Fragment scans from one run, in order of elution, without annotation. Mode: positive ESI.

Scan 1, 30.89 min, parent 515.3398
459.4334 999
497.5040 518
441.4338 117
455.4763 97
498.4789 83
496.5294 82
429.9581 71
389.3708 57
321.2706 54
403.3534 49

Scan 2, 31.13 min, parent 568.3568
523.3181 999
551.4636 192
550.5431 115
505.4403 88
549.6487 52
510.6188 44

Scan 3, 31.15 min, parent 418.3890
130.9878 999
113.0810 302
400.4287 128
401.4126 86
191.1433 61
125.0584 44
95.0851 43
358.8981 39
360.3990 37
383.3695 36

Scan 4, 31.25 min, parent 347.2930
329.2570 999
179.1862 245
123.0013 208
202.1053 182
275.1671 165
149.0830 159
109.0620 154
151.1609 146
289.2697 146
235.2289 125

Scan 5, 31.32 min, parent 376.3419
293.1855 999
302.1855 868
358.2510 506
128.9537 359
162.8737 334
365.2672 310
172.8169 308
164.8595 301

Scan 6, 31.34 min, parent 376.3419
359.3266 999
358.4372 211
316.9714 99
320.3060 56
291.0327 50
293.2869 49
292.2286 45
151.0995 44
341.2754 42
151.9866 42

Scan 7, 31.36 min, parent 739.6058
665.7721 999
399.4059 661
721.4685 589
722.5826 390
681.5109 362
679.6339 343
730.9429 328
676.5113 248
486.9760 205
703.6915 205

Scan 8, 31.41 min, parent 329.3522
284.3387 999
252.9938 392
251.0858 305
273.3033 103
269.1487 100
175.1682 92
268.1608 76
301.3754 71
149.0943 65
254.0634 46

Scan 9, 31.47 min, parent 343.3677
287.3223 999
269.2923 556
325.3450 505
286.3383 410
97.0689 360
95.0825 277
109.0568 271
298.3694 241
268.3313 218
111.1331 211

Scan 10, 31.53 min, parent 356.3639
339.3625 999
295.3401 789
326.3930 683
296.2968 567
268.2070 409
167.1160 211
234.1641 210
256.2619 201
282.3147 194
111.0295 193

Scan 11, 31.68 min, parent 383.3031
383.3015 999
355.3763 114
354.3729 49
330.8570 12
327.0776 11
343.8600 10
155.8456 8
276.0153 8
207.8932 8

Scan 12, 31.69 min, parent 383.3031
365.3593 999
355.4068 983
323.3083 356
228.1750 225
327.2317 128
257.1912 111
341.2791 78
151.1784 70
296.3550 53
351.3364 52

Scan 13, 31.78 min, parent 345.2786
243.1683 999
327.2996 422
233.1369 284
217.1990 227
149.0561 187
205.2088 171
251.1472 170
219.1839 169
187.0790 162
289.2600 160

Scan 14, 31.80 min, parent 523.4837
505.4920 999
506.5332 496
463.4499 212
401.1981 203
465.4377 165
325.1850 102
405.3426 101
441.4256 94
491.5553 87
449.4037 85

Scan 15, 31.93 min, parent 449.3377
431.4963 999
393.2946 180
391.4312 180
392.4810 177
413.4873 114
375.3917 106
430.7153 88
389.3420 86
352.3922 85
432.4691 72

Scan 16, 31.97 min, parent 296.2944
278.2498 999
279.2713 656
240.2888 302
167.1653 301
128.0437 215
219.1676 202
170.1903 184
242.9447 179
241.1570 170
239.0713 169

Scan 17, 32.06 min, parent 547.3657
529.6407 999
530.5408 382
503.3689 338
489.5327 266
528.6818 257
487.4940 214
490.5909 120
501.8777 102
525.0086 98
462.2908 86

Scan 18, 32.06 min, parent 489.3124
378.1905 999
377.1877 357
434.2530 315
322.1281 160
321.1249 106
433.2497 50

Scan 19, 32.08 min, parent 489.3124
434.2736 999
433.2816 209
473.3726 154
378.2085 82
377.1603 32

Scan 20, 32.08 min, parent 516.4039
404.2063 999
460.2689 502
403.2031 403
348.1446 131
347.1405 102
459.2661 87

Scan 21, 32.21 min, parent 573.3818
555.4310 999
556.2902 358
513.5363 314
554.4698 261
517.4598 212
492.1942 202
515.5210 183
528.5673 154
417.1741 144
461.4863 136

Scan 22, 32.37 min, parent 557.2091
540.2881 999
539.4945 230
340.0379 146
183.1017 106

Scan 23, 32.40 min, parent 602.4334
584.6243 999
515.4684 980
585.5181 394
583.7568 273
557.6437 239
558.3823 189
539.6127 173
542.4680 161
517.2363 159
540.5865 155

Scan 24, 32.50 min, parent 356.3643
338.3415 999
300.3066 275
90.0785 155
296.3438 155
339.2788 154
326.3885 134
269.0182 110
295.3124 90
314.3446 88
311.7018 57

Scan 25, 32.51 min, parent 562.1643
562.1637 999
460.2691 938
516.3316 856
361.2851 574
404.2068 386
461.2737 268
517.3345 224
403.2046 217
459.2647 176
362.2915 121

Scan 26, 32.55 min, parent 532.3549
476.4124 999
514.5209 333
515.3649 293
475.4929 174
474.4788 167
472.9584 161
473.5763 112
469.4174 111
420.5135 83
497.5538 81

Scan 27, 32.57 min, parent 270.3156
71.0067 999
252.2234 358
57.0725 195
253.2378 150
228.2612 100
211.1913 75
113.1262 66
96.9691 59
169.2055 58
207.2597 55

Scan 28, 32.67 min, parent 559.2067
541.5774 999
542.3809 544
540.5989 197
499.3825 173
485.4644 136
503.5182 134
500.5552 111
281.1556 87
469.7612 85
471.3610 82

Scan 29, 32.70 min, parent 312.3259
240.2426 999
256.2524 420
239.2166 345
253.2812 154
294.3613 115
222.2520 85
111.1050 67
295.2656 66
97.1272 59
137.0983 50

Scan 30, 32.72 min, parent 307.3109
289.3581 999
149.1242 185
251.1863 174
205.1643 154
191.1887 131
163.1951 126
247.2669 111
177.1629 94
137.0624 94
237.2820 88

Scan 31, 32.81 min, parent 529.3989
417.2185 999
473.2815 927
267.1154 174
164.9210 112
361.1536 84
211.0519 77
181.0860 37
210.8296 36
430.0974 35
441.1714 34

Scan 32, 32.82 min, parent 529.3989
473.3549 999
511.4925 298
417.3710 122
471.3613 85
512.5510 63
474.4060 49
445.2251 38
469.5400 32
455.4294 31

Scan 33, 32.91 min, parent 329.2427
253.0086 999
311.3492 760
251.0444 535
209.1168 272
273.2525 252
203.1870 242
219.2496 238
245.1595 205
175.0430 167
301.3765 146

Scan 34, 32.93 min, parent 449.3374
431.4626 999
389.4405 175
392.3119 168
391.3756 160
375.3527 156
408.3006 112
432.7010 109
393.2876 84
407.4850 82
403.4218 73

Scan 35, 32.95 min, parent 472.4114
346.2426 999
345.2593 478
455.4691 272
454.4315 257
427.3742 137
417.3231 84
414.4018 81
409.4100 78
387.1674 71
412.4722 67

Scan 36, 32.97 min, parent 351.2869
333.3353 999
315.3620 150
293.3609 100
305.3694 98
267.2896 80
151.1057 78
109.0585 77
349.2549 72
137.0878 67
111.0997 62

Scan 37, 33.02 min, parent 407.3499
389.3826 999
295.0878 448
347.2340 352
349.3260 157
351.3760 137
390.4161 115
96.9883 95
123.0669 85
277.2057 65
348.3126 64

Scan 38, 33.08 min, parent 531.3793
419.1980 999
475.2607 320
363.1654 284
307.1094 57
213.0313 47
269.0932 30

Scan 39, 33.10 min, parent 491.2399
224.9789 999
491.2399 597
489.2242 389
487.2081 113
223.9785 110
208.9840 58

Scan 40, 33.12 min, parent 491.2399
473.3817 999
474.4125 225
431.1889 157
455.3858 133
435.4519 118
483.1945 111
489.3504 93
433.5038 84
432.7507 61
206.9752 61

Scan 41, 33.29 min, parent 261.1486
135.0727 999
243.2389 237
149.1047 121
244.1946 77
233.1959 70
191.1080 64
216.0244 64
205.0846 59
219.2040 47
177.2208 43

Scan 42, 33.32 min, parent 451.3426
433.4335 999
392.3564 139
391.1781 132
434.4452 98
377.4156 85
410.3855 79
395.3858 66
393.4507 61
406.3755 54
375.3529 49

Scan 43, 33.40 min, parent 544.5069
432.4074 999
405.4029 521
413.2551 217
154.1033 186
488.4287 122
433.4533 111
526.4826 110
431.4172 92
527.4441 88
509.3415 53

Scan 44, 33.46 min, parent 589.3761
571.5289 999
531.5068 685
529.5988 463
530.4563 309
544.4545 301
572.5011 240
553.3638 189
305.0348 187
526.4626 186
528.5660 177

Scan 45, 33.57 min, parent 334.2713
334.2727 999
316.3008 57
215.1269 49
295.3170 31
224.8374 30
278.0087 29
223.0632 27
291.3092 27
105.8571 26

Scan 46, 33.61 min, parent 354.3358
336.3620 999
326.3688 325
318.3400 183
88.0651 121
103.0934 113
337.3182 111
266.9496 95
175.1325 79
324.3488 64
192.2049 51

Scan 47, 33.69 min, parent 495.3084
448.4679 999
477.4630 363
439.2287 228
268.2826 62
478.4673 53
476.4616 51
459.4502 40
435.3571 39
451.3918 32

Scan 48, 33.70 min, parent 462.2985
178.0274 999
162.0088 912
179.0353 567
137.0008 332
163.0039 269
138.9927 124
120.9818 80
148.9883 34

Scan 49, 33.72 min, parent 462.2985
177.9348 999
161.9478 453
445.3376 305
136.8877 198
178.9646 158
405.4553 82
443.5098 42
120.9158 34
404.4341 33

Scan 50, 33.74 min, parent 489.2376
489.2357 999
222.9767 739
487.2193 436
485.2053 81
431.3835 55
377.1834 46
123.1174 38
224.9792 36
205.9769 33
256.7451 31

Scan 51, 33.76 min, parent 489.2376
472.4663 999
471.5561 916
433.2162 424
487.3085 112
429.3987 98
481.2248 96
329.3456 95
447.4456 93
453.3908 91
205.1200 67

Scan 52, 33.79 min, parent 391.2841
148.9651 999
279.1388 974
113.0452 295
166.9836 216
261.0363 192
71.0477 114
373.3890 37

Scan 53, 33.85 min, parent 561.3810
543.4276 999
516.4329 431
503.5158 236
501.5320 211
544.6102 182
442.4148 160
457.2978 126
526.4175 124
504.4961 108
525.5228 101

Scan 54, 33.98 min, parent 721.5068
636.5975 999
184.0671 934
663.6400 591
415.4523 513
703.7207 405
637.4897 295
677.4510 281
606.8406 260
599.5749 260
662.0174 234

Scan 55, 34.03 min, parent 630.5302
518.4565 999
519.4484 148
476.4494 118
475.4384 86

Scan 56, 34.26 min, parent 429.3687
341.0755 999
411.3308 628
318.8906 555
429.3645 478
373.1931 292
359.0488 234
342.1014 193
298.2442 192
384.4614 186
311.2812 174

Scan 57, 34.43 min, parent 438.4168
421.4439 999
140.0410 779
420.4736 463
393.3791 324
156.1474 272
155.1622 252
383.2378 188
365.4200 184
350.4052 174
214.2468 88

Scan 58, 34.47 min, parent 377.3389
359.4120 999
319.2654 213
321.0878 132
181.0437 125
195.1774 124
191.1793 122
317.2327 118
193.1896 107
333.2433 107
209.1691 101

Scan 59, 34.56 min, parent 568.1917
519.1559 999
371.0893 501
550.5948 203
507.4736 180
551.4761 169
508.4672 148
549.5361 124
505.6916 68
523.5129 55
493.5245 54

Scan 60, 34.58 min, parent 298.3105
280.2650 999
263.2172 640
281.2993 337
238.2716 267
220.1781 229
127.1547 221
219.2029 188
203.2487 179
267.2763 166
244.3087 157

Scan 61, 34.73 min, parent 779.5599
721.6125 999
655.7291 874
761.5131 650
603.3726 430
654.7592 301
594.6071 300
576.5696 291
771.5152 247
757.9824 245
433.2958 244

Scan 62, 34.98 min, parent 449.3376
431.4368 999
389.3792 188
413.4336 132
393.2125 82
375.2559 79
432.3701 78
123.1086 70
391.4503 59
433.1801 58
305.2803 43

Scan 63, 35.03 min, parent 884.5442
227.1911 999
825.9755 492
807.6362 416
799.4602 348
797.8018 341
271.2704 257
866.7256 190
624.8856 181
630.6242 167
683.6609 164

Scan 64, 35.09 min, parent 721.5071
703.6957 999
636.2776 377
661.7026 299
637.3864 284
184.0538 283
419.3884 235
712.8876 209
704.6198 205
630.0522 186
584.6848 183

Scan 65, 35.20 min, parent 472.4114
455.3765 999
417.2627 675
454.4340 555
427.4435 327
416.4189 281
414.3186 154
387.4165 109
328.3535 68
415.1617 68
176.9642 67

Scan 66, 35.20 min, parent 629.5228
431.3363 999
629.5225 966
475.3991 600
517.3970 585
363.2737 225
543.4613 204
388.2833 88
140.1071 77
487.3991 75
557.4762 74

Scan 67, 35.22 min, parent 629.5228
517.5286 999
431.4315 215
518.6093 143
543.5864 131
487.5029 73
475.5514 63
612.6391 53
461.4418 41
364.3846 41
611.5073 40

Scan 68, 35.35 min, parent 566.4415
369.4457 999
548.5583 539
511.4716 261
508.5278 160
549.6130 148
503.4256 93
547.7892 81
507.5594 77
435.4969 71
485.4576 66

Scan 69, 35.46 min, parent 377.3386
377.3381 999
123.1167 22
109.1012 20
128.9539 13
319.2954 12
359.3317 11
121.1013 10
95.0850 9
254.7776 8
155.8773 8

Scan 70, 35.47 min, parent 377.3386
359.3231 999
319.3234 348
321.2979 177
251.1725 150
345.3080 143
360.3906 122
195.1461 119
293.2042 101
350.4055 95
167.1049 92

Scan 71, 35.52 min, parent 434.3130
98.9838 999
434.3082 616
360.3462 332
376.2607 281
361.3552 244
288.1474 187
403.4060 186
312.9394 162
155.9586 143

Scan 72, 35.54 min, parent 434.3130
416.3203 999
376.2697 572
417.3510 501
361.3346 450
322.9328 440
362.4108 189
379.1845 171
389.4811 166
322.0817 163
425.7018 161

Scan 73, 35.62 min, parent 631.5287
518.4575 999
519.4288 520
517.4760 225
432.3770 188
544.5446 155
476.4474 106
545.5311 98
431.3788 92
433.3555 69
488.4629 68

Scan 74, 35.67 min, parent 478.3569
461.3714 999
391.3441 55

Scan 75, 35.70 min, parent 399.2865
399.2870 999
199.0734 155
381.3135 88
99.0801 42
353.3611 34
287.1977 32
380.3548 30
173.0948 29
316.7406 25
207.0378 23

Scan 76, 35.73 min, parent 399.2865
299.1348 999
381.3119 472
255.1367 204
199.0491 119
339.1779 96
273.2564 85
382.2010 70
231.1404 64
380.4563 63
343.2809 44

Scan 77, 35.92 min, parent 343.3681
259.2046 999
240.2327 950
247.1268 572
91.9813 423
324.0568 401
263.7057 385
177.1559 371
186.0421 335

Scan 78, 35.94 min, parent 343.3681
325.2491 999
259.2105 606
287.2484 565
282.9224 367
240.2104 286
255.2905 272
217.2712 251
231.1748 224
207.1257 183
269.2366 179

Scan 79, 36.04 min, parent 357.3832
312.3450 999
340.3931 248
339.3469 225
269.1530 67
287.0953 61
297.1472 61
321.3503 39
341.1263 39
327.3284 37
313.3450 33

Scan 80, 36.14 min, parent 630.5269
630.5254 999
518.3997 160
517.3973 90
432.3395 34
431.3366 34
544.4650 30
543.4603 17
184.0739 13
475.3992 12
476.4038 12

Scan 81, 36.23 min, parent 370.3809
353.4029 999
355.0848 878
259.2388 250
147.0242 117
356.1279 85
241.2008 71
203.2533 70
129.0224 61
245.1672 49
268.2465 48

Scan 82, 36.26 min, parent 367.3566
349.3761 999
331.3778 250
309.1771 216
123.1610 150
137.0170 145
191.1836 106
111.0499 90
340.2329 81
163.1304 72
283.2833 71

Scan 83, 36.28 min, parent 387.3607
369.3477 999
370.4180 238
233.2203 215
275.2780 148
219.1519 106
193.1507 76
259.3172 73
85.0686 71
343.4271 68
175.1943 66

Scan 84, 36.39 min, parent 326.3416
284.3122 999
250.9955 892
308.2641 601
298.3388 385
240.2591 319
309.3100 264
270.2736 217
266.1318 182
293.3659 166
282.3256 158

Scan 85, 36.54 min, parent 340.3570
312.3416 999
296.3315 669
322.3230 72
242.2741 48
310.3863 31

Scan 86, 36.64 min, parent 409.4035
391.4483 999
373.4520 148
123.0178 130
151.0981 116
353.3108 107
109.0364 106
165.1289 103
349.3965 84
179.2036 74
111.0860 52

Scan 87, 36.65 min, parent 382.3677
322.3465 999
382.3706 553
323.3305 424
364.3568 161
270.3157 102
113.0596 78
282.3153 61
340.3573 49
354.3707 39
352.3568 39

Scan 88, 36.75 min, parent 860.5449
801.6717 999
659.5901 228
844.0327 194
775.7316 193
773.7145 162
734.5436 149
842.0702 134
732.6129 128
800.2126 121
733.7381 93

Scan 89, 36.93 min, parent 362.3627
95.0843 999
293.8652 985
114.0113 863
251.0413 836
327.0686 813
246.8878 786
115.1539 784
114.1392 762

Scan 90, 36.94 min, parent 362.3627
307.2542 999
320.3145 709
326.7527 430
250.2307 429
191.1873 408
313.3807 407
236.2467 356
168.2186 321
303.2542 316
163.1236 290

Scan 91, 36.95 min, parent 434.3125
98.9839 999
434.3080 997
210.9507 316
416.3587 173
98.1049 139
191.1833 136
312.9824 135
103.0757 133
184.9988 131
345.9403 118

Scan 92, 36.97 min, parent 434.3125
416.4914 999
323.0744 725
417.3699 502
376.4349 421
377.3739 268
378.4620 242
426.1920 236
349.2776 235
399.4178 173
387.4737 158

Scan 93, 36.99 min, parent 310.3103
292.2187 999
293.2365 413
253.1422 178
268.2709 176
250.1469 175
265.3076 170
165.1162 159
138.1316 148
254.2428 147
109.1257 119

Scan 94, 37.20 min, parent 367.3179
349.3885 999
309.1068 311
331.3722 268
311.2752 103
321.3799 100
269.2986 93
109.1152 89
149.1163 84
340.1454 77
125.1169 75

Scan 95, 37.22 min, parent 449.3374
431.4771 999
389.3794 209
391.4723 113
393.3154 91
413.4846 85
404.3778 73
123.0554 70
403.6670 65
337.3485 60
364.2939 50

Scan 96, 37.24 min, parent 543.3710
525.4237 999
526.3922 679
508.4754 534
487.4871 378
485.4969 311
498.4811 253
496.4773 192
469.2466 151
337.2659 149
497.7290 132

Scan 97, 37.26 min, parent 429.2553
429.2553 999
373.1924 585
317.1297 116
411.3619 111
98.9839 75
359.0287 67
341.0172 58
393.3504 48
149.0448 47
175.1117 34

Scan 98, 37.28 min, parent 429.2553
373.2180 999
411.4228 425
341.0635 399
303.1851 206
318.9384 176
393.4219 164
374.2107 148
359.1222 83
317.2386 76
371.2047 71

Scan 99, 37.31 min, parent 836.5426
777.6256 999
651.6287 796
749.6725 461
818.7068 403
752.1099 202
630.1941 130
774.4069 121
508.6104 114
776.7772 109
759.4584 109

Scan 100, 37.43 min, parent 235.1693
118.0287 999
217.2193 544
179.1089 195
193.1379 121
189.1543 115
113.0834 70
177.1407 38
218.1255 37
165.0633 36
121.1209 34

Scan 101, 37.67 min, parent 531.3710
513.5400 999
473.5338 319
475.4047 211
514.4862 177
512.6120 160
325.2736 86
499.6581 66
446.4513 65
490.4749 65
237.2577 63

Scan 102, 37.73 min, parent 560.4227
515.4614 999
542.5145 860
473.4024 786
543.4421 363
541.3397 330
475.2473 214
501.4340 207
500.2397 196
514.6697 185
442.4626 184

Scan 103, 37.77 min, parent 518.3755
417.2556 999
361.1928 652
473.3178 504

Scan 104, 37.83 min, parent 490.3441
472.5236 999
473.3378 551
432.5034 341
471.8509 226
405.3144 168
481.6796 164
366.2234 161
446.7149 160
431.4326 143
458.4048 101

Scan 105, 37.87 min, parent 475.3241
363.1989 999
362.1961 698
419.2619 589
418.2579 158
475.3243 122
361.1920 102
306.1338 79
307.1363 65

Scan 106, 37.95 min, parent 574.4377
556.5860 999
473.3964 819
475.4646 761
529.5400 727
489.4160 645
516.5737 623
555.5981 422
515.7238 359
557.5560 336
517.5573 327

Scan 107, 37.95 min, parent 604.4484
132.1382 999
417.2575 209
361.1964 116
492.3639 109
466.6541 76
361.1609 73
286.8695 67
497.4159 61
409.8362 60
346.2509 59

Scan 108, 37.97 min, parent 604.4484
131.9849 999
473.4164 300
586.4612 166
492.5120 70
587.4268 61
585.8140 52
544.4296 47

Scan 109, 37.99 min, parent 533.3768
473.5462 999
474.4423 694
515.4489 372
524.6951 104
516.5413 82
497.3753 68
417.4719 52
487.7195 44
525.5789 42
477.4720 36

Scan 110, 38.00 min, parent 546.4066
361.1920 999
417.2543 495
305.1300 97
401.0389 67
361.3522 63
399.8986 60
128.9536 59
518.0574 58
529.3009 57
333.3214 56

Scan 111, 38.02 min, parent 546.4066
473.3800 999
529.5330 288
528.5349 161
472.5081 71
487.5147 55
417.4055 54
461.2405 40
490.4586 38
399.3271 32
527.3284 31

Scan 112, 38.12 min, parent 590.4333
573.4507 999
572.5031 801
530.3857 282
505.1878 161
472.9306 157
545.5445 129
427.5037 125
478.5511 124
555.4810 106
514.5480 104

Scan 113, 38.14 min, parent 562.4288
467.0681 999
544.3548 773
329.0468 554
545.4217 360
506.4773 171
526.9087 170
504.6037 154
502.3696 136
476.3835 135
406.7650 121

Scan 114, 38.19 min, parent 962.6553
877.8240 999
945.7355 709
902.5641 693
878.6711 478
589.4836 415
834.3018 359
903.7084 355
297.2793 315
607.3679 278
900.7836 259

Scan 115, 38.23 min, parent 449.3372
431.4413 999
392.3592 168
389.3996 164
349.4334 160
348.4021 129
432.3318 122
140.0851 108
393.3074 76
404.3715 74
405.4102 71

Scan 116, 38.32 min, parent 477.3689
459.4261 999
460.3365 257
268.2662 211
421.4814 132
420.3866 105
418.3362 84
419.4257 83
432.5191 75
101.9986 75
313.2575 67

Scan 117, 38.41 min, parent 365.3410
109.1010 999
123.1167 895
137.1324 793
365.3441 687
151.1480 662
113.0595 642
95.0851 639
155.1066 473
347.3302 403
165.1637 346

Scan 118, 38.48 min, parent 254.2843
237.2748 999
236.2170 756
195.1633 166
196.2385 106
149.1372 83
244.7591 79
173.0115 78
198.2245 74
123.0543 62
168.9734 57

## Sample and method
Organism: Homo sapiens
Instrument: LTQ Orbitrap Velos
Study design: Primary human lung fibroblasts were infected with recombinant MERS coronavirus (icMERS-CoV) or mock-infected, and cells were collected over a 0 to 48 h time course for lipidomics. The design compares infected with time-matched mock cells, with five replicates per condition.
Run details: time: 0 h; material: primary lung fibroblasts; method: lipidomics LC-MS/MS, positive mode, HSS T3, LTQ Orbitrap Velos; treatment: icMERS-CoV infection
Study: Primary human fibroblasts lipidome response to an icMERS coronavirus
